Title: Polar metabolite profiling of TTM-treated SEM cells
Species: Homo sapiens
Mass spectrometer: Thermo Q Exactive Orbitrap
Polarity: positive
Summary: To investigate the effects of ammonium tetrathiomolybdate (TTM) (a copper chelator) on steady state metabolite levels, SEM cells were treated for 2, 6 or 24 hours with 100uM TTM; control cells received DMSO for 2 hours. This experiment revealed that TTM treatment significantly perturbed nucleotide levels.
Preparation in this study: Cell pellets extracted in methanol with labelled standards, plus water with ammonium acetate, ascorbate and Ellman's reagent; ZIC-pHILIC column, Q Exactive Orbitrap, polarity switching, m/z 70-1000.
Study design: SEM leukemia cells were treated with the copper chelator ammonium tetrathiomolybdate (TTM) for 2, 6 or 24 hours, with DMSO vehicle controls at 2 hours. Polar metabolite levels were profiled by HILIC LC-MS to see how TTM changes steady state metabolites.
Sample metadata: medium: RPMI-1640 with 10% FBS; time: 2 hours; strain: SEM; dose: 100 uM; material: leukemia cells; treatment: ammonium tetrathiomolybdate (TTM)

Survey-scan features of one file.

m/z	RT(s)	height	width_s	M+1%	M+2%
114.055	211	2.7e5	24	-	-
288.108	211	2.5e5	25	-	-
336.110	211	2.1e5	46	-	-
116.071	211	1.8e5	45	-	-
224.104	211	1.7e5	34	-	-
312.109	211	1.6e5	20	-	-
194.085	211	1.4e5	34	-	-
84.064	211	1.4e5	7	-	-
163.076	211	1.2e5	60	-	-
815.700	211	1.1e5	8	-	-
213.099	212	7.3e5	51	-	-
215.067	212	4.3e5	18	-	-
272.077	212	2.9e5	43	-	-
355.064	212	2.6e5	20	-	-
354.076	212	2.4e5	24	-	-
170.093	212	2.0e5	23	-	-
811.605	212	1.7e5	20	-	-
393.288	212	1.6e5	6	-	-
569.962	212	1.6e5	41	-	-
169.050	212	1.5e5	9	-	-
129.066	212	1.4e5	13	-	-
253.082	212	1.4e5	29	-	-
595.958	212	1.1e5	11	-	-
136.040	212	1.1e5	10	-	-
155.046	213	7.4e5	20	-	-
150.113	213	4.6e5	23	-	-
254.066	213	2.2e5	60	-	-
234.134	213	2.2e5	33	-	-
374.109	213	2.0e5	24	-	-
139.039	213	1.8e5	17	-	-
422.979	213	1.7e5	38	-	-
247.083	213	1.6e5	29	-	-
434.314	213	1.4e5	15	-	-
358.208	214	1.8e5	51	-	-
277.201	214	1.5e5	37	-	-
228.269	214	1.5e5	15	-	-
284.113	214	1.2e5	26	-	-
222.077	214	1.2e5	6	-	-
411.946	216	4.4e5	37	-	-
270.098	216	3.5e5	54	-	-
